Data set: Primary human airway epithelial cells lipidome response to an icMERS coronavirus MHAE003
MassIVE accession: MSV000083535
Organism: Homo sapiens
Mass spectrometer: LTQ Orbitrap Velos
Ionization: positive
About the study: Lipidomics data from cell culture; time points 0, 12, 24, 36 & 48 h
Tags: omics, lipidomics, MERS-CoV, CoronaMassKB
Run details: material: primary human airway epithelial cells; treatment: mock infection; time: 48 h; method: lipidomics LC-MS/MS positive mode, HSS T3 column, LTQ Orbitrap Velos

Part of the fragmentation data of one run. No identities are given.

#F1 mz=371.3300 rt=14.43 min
	116.9679,72
	149.0596,77
	195.0356,131
	268.2630,999

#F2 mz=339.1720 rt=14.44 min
	149.1398,78
	217.2143,99
	269.3044,224
	283.2687,999

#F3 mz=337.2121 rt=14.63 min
	123.1134,51
	149.1477,42
	151.1903,47
	179.1521,46
	191.2379,96
	195.1913,104
	235.2634,48
	249.1716,50
	253.3153,48
	263.3156,115
	277.2377,67
	281.2049,200
	301.3582,239
	309.3225,112
	319.3694,999

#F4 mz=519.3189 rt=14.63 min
	100.0758,21
	124.1120,10
	136.0524,92
	170.1536,10
	184.1693,27
	218.1304,19
	302.1959,19
	379.1995,30
	383.2537,40
	419.2307,227
	453.3321,17
	456.3188,46
	483.3424,112
	519.3193,999

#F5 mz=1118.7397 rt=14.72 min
	99.0165,52
	113.0601,60
	117.0905,100
	118.9366,51
	121.0648,158
	131.0699,179
	133.0858,999
	139.0273,55
	147.0800,183
	149.0957,131
	152.8446,57
	165.0904,75
	166.1944,60
	170.0180,61
	175.1003,55
	177.1123,172
	186.2109,53
	205.2352,65
	247.2054,620
	258.0775,56
	267.7942,60
	291.2317,526
	294.3184,74
	556.7682,56
	609.5926,53
	864.4944,66
	1042.6509,62
	1055.8431,57

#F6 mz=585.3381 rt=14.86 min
	123.1169,356
	159.0652,48
	176.0917,47
	202.1072,119
	216.1229,999
	242.1386,49
	324.2171,124
	331.1861,57
	371.2177,795
	397.2329,43
	585.3382,374

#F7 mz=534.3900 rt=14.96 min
	90.0630,146
	106.9184,51
	106.9489,42
	121.0649,177
	122.0681,73
	131.0702,54
	133.0858,999
	134.0891,415
	135.0899,116
	149.0172,50
	165.0905,287
	166.0941,219
	167.0959,61
	177.1116,275
	178.1152,202
	179.1176,67
	205.0763,65
	209.1171,153
	210.1201,208
	211.1214,90
	233.1892,171
	234.1929,146
	235.1964,90
	277.2162,261
	278.2194,359
	279.2215,317
	321.2402,44
	322.2420,67
	323.2501,96
	361.2107,49
	368.6815,46
	404.2361,281
	405.2391,485
	437.5334,45
	517.3632,485
	534.3972,54

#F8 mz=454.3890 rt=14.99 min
	383.4677,999
	384.1617,58
	401.4697,86
	436.5323,292

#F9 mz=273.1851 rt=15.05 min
	109.1466,50
	147.1908,40
	176.1501,68
	185.1476,44
	217.2259,999
	227.2512,81
	245.2533,206

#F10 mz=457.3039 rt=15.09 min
	384.6628,72
	394.3965,46
	399.4122,999
	400.3839,64
	401.4671,93
	425.5236,75
	439.4782,400
	440.4231,86
	448.7081,74

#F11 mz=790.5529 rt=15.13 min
	227.2419,248
	359.3404,45
	605.7322,322
	773.6741,999

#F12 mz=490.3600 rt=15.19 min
	104.1069,555
	106.9205,88
	121.0642,136
	122.0683,83
	133.0859,591
	134.0889,217
	135.0890,103
	165.0905,320
	166.0946,208
	167.0953,87
	177.1116,155
	178.1142,136
	209.1166,119
	210.1216,94
	277.2135,141
	278.2195,307
	279.2224,292
	299.3303,45
	317.1830,70
	323.2461,70
	359.2052,126
	360.2098,546
	361.2114,999
	427.2999,57
	431.2161,945
	473.3368,612

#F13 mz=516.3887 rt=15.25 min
	359.3020,151
	360.3084,183
	471.4664,320
	472.4557,999

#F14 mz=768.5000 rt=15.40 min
	103.0390,999
	104.0423,155
	105.0432,50
	121.0647,73
	147.0649,42
	147.0803,59
	233.1898,114
	234.1934,89
	277.2162,79
	278.2191,52

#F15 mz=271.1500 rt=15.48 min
	93.0700,69
	121.0648,999
	133.0860,208
	147.0804,72
	165.0909,471
	209.1170,75
	271.1518,91

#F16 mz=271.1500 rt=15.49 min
	89.1263,276
	121.1177,110
	133.1724,311
	165.1484,999
	177.1780,411
	183.2146,164
	209.1829,490
	209.9667,58
	227.2739,116

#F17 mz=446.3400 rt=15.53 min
	90.0633,56
	121.0646,134
	122.0680,106
	133.0858,322
	134.0891,124
	135.0896,50
	165.0907,182
	166.0942,144
	167.0962,75
	209.1163,58
	210.1206,103
	211.1228,47
	233.1900,41
	278.2201,105
	279.2221,126
	315.1808,87
	316.1833,675
	317.1854,999
	429.3112,311

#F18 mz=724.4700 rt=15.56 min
	103.0390,999
	104.0423,141
	121.0647,70
	133.0858,50
	147.0650,84
	147.0803,52
	165.0907,72
	233.1896,118
	234.1929,87
	277.2161,154
	278.2193,149

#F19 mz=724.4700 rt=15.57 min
	191.1595,71
	233.2929,81
	235.2102,267
	236.1856,168
	255.2402,45
	277.3372,283
	278.3334,268
	279.2628,184
	280.2516,81
	321.3633,170
	322.3573,195
	323.2877,98
	324.2733,57
	367.3686,56
	368.3080,42
	412.3553,52
	593.4962,90
	594.5087,221
	595.5049,50
	705.8541,87
	706.6810,999
	707.6406,283

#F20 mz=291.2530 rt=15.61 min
	97.1013,53
	133.0858,244
	135.0804,130
	149.0596,112
	151.0964,328
	175.1116,84
	179.0700,95
	189.0908,197
	189.1272,80
	191.1063,99
	193.0857,120
	201.1268,42
	203.1064,294
	203.1427,58
	207.1014,148
	213.0906,65
	215.1427,58
	217.1218,77
	217.1585,48
	245.1899,387
	255.1743,102
	273.1846,999
	273.2194,47

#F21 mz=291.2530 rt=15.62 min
	89.0740,121
	133.0963,191
	151.1341,999
	229.2556,187
	245.2771,52
	273.2793,579

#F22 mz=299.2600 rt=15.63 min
	199.1260,50
	257.2869,43
	272.0612,53
	281.2937,544
	282.3489,999

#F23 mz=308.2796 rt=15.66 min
	95.1211,118
	123.1609,999
	138.0944,187
	141.1750,223
	150.1933,154
	156.1609,464
	162.1997,164
	168.1927,350
	182.1121,308
	186.2059,163
	189.2429,233
	195.1484,249
	196.2060,196
	207.2532,248
	212.0682,138
	235.2989,216
	241.7515,171
	248.0857,177
	252.3152,290
	263.0415,613
	276.3092,507
	292.3346,90

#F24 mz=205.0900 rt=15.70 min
	135.1712,882
	145.1772,158
	149.1646,999
	159.2032,95
	164.0743,169

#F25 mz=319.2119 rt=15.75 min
	149.1001,76
	179.2014,70
	197.1981,482
	207.1862,153
	261.2413,59
	263.2173,999

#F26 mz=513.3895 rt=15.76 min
	116.1029,999
	198.2002,401
	316.2900,502
	438.4572,550
	455.4937,99
	457.5569,48
	467.5297,56
	468.5037,102
	495.4267,131
	496.4545,55
	504.8805,70

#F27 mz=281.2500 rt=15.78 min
	125.1201,339
	135.1433,294
	137.1654,456
	141.0124,381
	151.1760,352
	155.1722,452
	182.1563,159
	185.2059,282
	195.1698,143
	206.2541,204
	207.2626,999
	217.1976,200
	246.2342,316
	253.2935,300

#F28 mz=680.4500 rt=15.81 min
	103.0390,999
	104.0423,166
	105.0431,57
	121.0648,74
	133.0860,42
	147.0652,70
	147.0804,43
	165.0909,51
	233.1898,102
	234.1931,78
	277.2165,146
	278.2194,137
	279.2221,55

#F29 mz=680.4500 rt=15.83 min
	165.1578,43
	175.1680,41
	191.0867,73
	192.1533,40
	235.2135,364
	236.1990,191
	277.3334,277
	278.3327,336
	279.2676,191
	280.2170,111
	300.3352,40
	303.3791,42
	321.3730,175
	322.3745,254
	323.3615,119
	324.3291,70
	367.3463,47
	368.3087,55
	549.5443,127
	550.4769,370
	551.4747,136
	577.5609,60
	578.6248,47
	661.6757,77
	662.6440,999
	663.6165,363

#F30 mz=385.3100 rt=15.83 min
	102.0908,140
	104.9301,111
	106.9599,116
	109.0651,119
	119.0490,272
	123.1158,131
	125.0167,114
	138.0534,107
	148.9140,99
	169.8846,112
	183.1535,116
	268.2627,999
	292.2028,98
	306.8228,101

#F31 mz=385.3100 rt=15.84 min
	119.1564,49
	178.0667,50
	187.1395,55
	227.2059,871
	228.1807,773
	232.2484,45
	247.2122,85
	249.2735,119
	265.2994,113
	269.1327,197
	271.2651,158
	272.2523,750
	273.2305,949
	273.9572,53
	315.1453,76
	318.1698,137
	323.3304,65
	325.3351,95
	326.3243,57
	327.3386,71
	329.2209,89
	335.1487,77
	340.3887,470
	353.3904,91
	357.4308,72
	362.0371,51
	367.3590,999
	368.3947,41

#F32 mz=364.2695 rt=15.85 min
	263.3170,116
	318.1083,51
	319.3727,999
	347.3281,43

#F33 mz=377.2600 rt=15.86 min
	345.4234,999
	359.4324,196

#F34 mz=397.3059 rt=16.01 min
	135.0503,45
	149.1299,77
	207.2332,179
	208.2604,374
	225.2750,78
	231.2196,43
	257.2884,41
	271.2934,43
	295.3415,47
	321.6875,46
	323.3371,97
	337.3963,282
	339.3461,54
	341.2690,61
	351.3151,147
	352.3980,85
	355.3455,49
	361.3081,109
	365.4403,202
	369.3672,43
	379.3933,999
	380.4185,73

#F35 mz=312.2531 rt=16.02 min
	183.1529,999
	294.3101,167

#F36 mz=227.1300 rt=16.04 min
	89.0955,66
	121.0784,65
	133.0997,368
	139.0664,94
	165.1556,999
	183.1724,68
	191.2181,74
	209.2004,349

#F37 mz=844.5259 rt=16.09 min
	235.1955,55
	359.4419,58
	487.4596,106
	495.4413,50
	531.4711,136
	575.5275,41
	601.4851,49
	659.8020,499
	745.2760,45
	826.4929,96
	827.6906,999
	835.8376,57

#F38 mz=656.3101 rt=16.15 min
	103.0469,68
	123.1168,183
	133.0858,110
	181.0247,102
	207.1299,82
	216.1202,83
	216.8338,69
	227.2003,999
	228.1221,188
	228.2040,486
	229.1271,101
	229.2067,148
	313.1194,95
	366.6973,71
	369.1833,241
	370.1860,163
	421.4505,78
	429.7479,76
	430.2326,124
	496.8779,85
	543.1907,219
	544.1937,699
	565.2119,85
	566.2161,276
	568.1906,254
	571.2368,117
	600.2609,860
	603.8625,66
	622.2812,96
	624.2566,368

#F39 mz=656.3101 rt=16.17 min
	228.2887,62
	430.3966,48
	465.5299,45
	516.6010,73
	544.4938,67
	555.7888,58
	566.5005,59
	571.4905,62
	582.1524,66
	593.4805,74
	599.5030,165
	600.4530,876
	610.6780,53
	611.7299,64
	621.5035,681
	622.5106,348
	624.4081,60
	637.7371,60
	638.6345,340
	639.5790,999
	647.5790,63

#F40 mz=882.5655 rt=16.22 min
	216.2113,91
	385.4289,246
	467.5423,352
	499.5168,391
	581.6058,651
	585.6050,206
	668.7084,298
	699.6482,414
	731.6975,129
	750.7932,999
	821.7927,42
	864.6881,47
	865.8470,153
